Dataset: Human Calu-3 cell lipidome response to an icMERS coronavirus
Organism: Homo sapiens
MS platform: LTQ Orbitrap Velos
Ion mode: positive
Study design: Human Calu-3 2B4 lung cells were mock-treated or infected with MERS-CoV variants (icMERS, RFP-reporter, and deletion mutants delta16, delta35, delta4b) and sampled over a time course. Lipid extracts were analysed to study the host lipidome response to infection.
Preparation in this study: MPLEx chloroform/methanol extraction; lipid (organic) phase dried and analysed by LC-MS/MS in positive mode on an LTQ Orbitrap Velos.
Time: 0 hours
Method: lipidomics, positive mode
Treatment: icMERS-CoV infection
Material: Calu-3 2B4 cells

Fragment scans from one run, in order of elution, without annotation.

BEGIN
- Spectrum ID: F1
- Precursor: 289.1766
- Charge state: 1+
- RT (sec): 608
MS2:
88.0681 130
106.0270 516
107.0584 133
123.0520 38
125.0397 35
135.0932 78
148.9971 188
151.0368 55
161.0774 58
163.0799 55
167.1363 226
171.1353 82
189.0587 40
191.1720 52
201.1801 47
204.9589 59
211.2073 53
215.2605 37
219.0716 75
227.1751 233
231.0841 107
233.2316 104
243.0705 131
245.1781 77
247.1213 96
261.2212 131
271.1776 999
272.1324 48
END

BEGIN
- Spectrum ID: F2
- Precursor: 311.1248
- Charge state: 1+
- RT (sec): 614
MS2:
107.0228 139
122.9720 84
137.1176 157
138.0958 160
143.0473 129
147.0599 48
148.9856 80
183.0607 89
189.1057 80
199.0422 48
205.0238 312
209.0856 71
223.1806 102
237.1644 108
239.2092 56
251.1498 136
252.1934 76
253.0838 52
255.0959 57
265.2438 203
269.3332 129
275.2735 160
279.1006 68
282.1888 59
283.1721 260
292.2407 90
293.1662 999
294.1795 167
END

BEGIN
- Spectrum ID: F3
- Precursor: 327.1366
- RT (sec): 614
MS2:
91.0538 41
98.9838 88
105.0331 343
149.0595 66
171.0438 232
177.0545 101
177.0905 35
205.0858 999
231.0803 34
233.0358 32
249.0906 785
281.1149 45
309.1480 747
327.1371 454
END

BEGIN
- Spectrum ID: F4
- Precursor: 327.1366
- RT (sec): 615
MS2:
104.9522 95
205.0123 954
249.0304 213
250.9092 158
309.1028 999
END

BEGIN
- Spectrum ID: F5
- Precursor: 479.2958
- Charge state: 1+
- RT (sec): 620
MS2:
195.0893 41
239.0942 73
275.1145 107
293.0744 42
309.0808 43
311.1007 47
351.2894 54
374.9366 46
377.4468 58
386.8146 48
392.3245 999
394.7472 116
395.3788 45
397.3788 78
402.3338 112
419.2269 289
420.0196 64
421.2134 192
422.4002 44
423.3424 61
433.7433 109
435.3862 130
437.2997 85
443.3728 67
444.3255 43
461.4243 683
462.3967 213
468.2870 114
END

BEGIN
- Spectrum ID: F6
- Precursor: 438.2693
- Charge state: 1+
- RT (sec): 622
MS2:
393.2957 232
420.4159 132
421.3121 999
END

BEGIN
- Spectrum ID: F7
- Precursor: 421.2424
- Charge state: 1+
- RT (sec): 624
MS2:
235.1183 39
291.1939 380
375.2514 125
376.2591 999
END

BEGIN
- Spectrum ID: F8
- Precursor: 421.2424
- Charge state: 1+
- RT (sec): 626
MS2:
319.1803 999
337.1969 207
375.2589 82
376.2823 202
403.3119 39
END

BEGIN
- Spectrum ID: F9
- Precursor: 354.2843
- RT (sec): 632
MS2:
103.0248 999
175.0123 519
269.9687 31
336.2856 169
337.2193 248
354.2832 55
END

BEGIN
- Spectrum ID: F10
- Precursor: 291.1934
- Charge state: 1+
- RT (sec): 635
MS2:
122.9798 91
136.9814 48
149.0541 148
151.0753 188
163.1974 83
164.9710 67
169.0099 206
175.2185 50
177.0779 59
190.0789 86
195.1702 54
202.9130 49
206.2079 147
207.1095 269
217.1842 152
219.1261 49
227.0811 49
231.1428 59
233.1700 110
235.0475 171
245.2903 69
247.1940 107
249.0678 81
255.2308 59
263.0923 159
272.2476 97
273.1151 999
274.0434 141
END

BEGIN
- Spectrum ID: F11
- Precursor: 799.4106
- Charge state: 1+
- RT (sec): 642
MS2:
207.9284 674
222.0322 321
462.3394 176
522.5129 194
555.5752 375
591.7486 919
592.7974 648
600.6362 890
613.4417 287
614.5881 999
639.2714 228
643.6552 282
658.6364 247
686.3745 345
695.4755 679
698.6171 305
701.6423 369
715.0153 343
726.9598 270
739.4874 193
741.1723 197
760.5648 295
764.7071 180
776.9681 260
780.9496 293
781.8300 677
782.5913 496
787.5601 207
END

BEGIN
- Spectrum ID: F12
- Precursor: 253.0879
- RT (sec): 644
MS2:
109.0071 31
111.0535 48
121.0832 34
123.0391 68
125.1432 48
141.1481 41
149.1490 34
151.0857 68
161.0630 36
165.0914 64
169.0850 44
175.1060 45
177.1275 65
178.1431 56
179.0858 55
193.0158 250
195.0102 111
196.1962 90
197.1230 92
207.1709 132
208.9844 46
211.0512 279
217.2277 226
221.2108 116
235.1427 999
236.0800 78
END
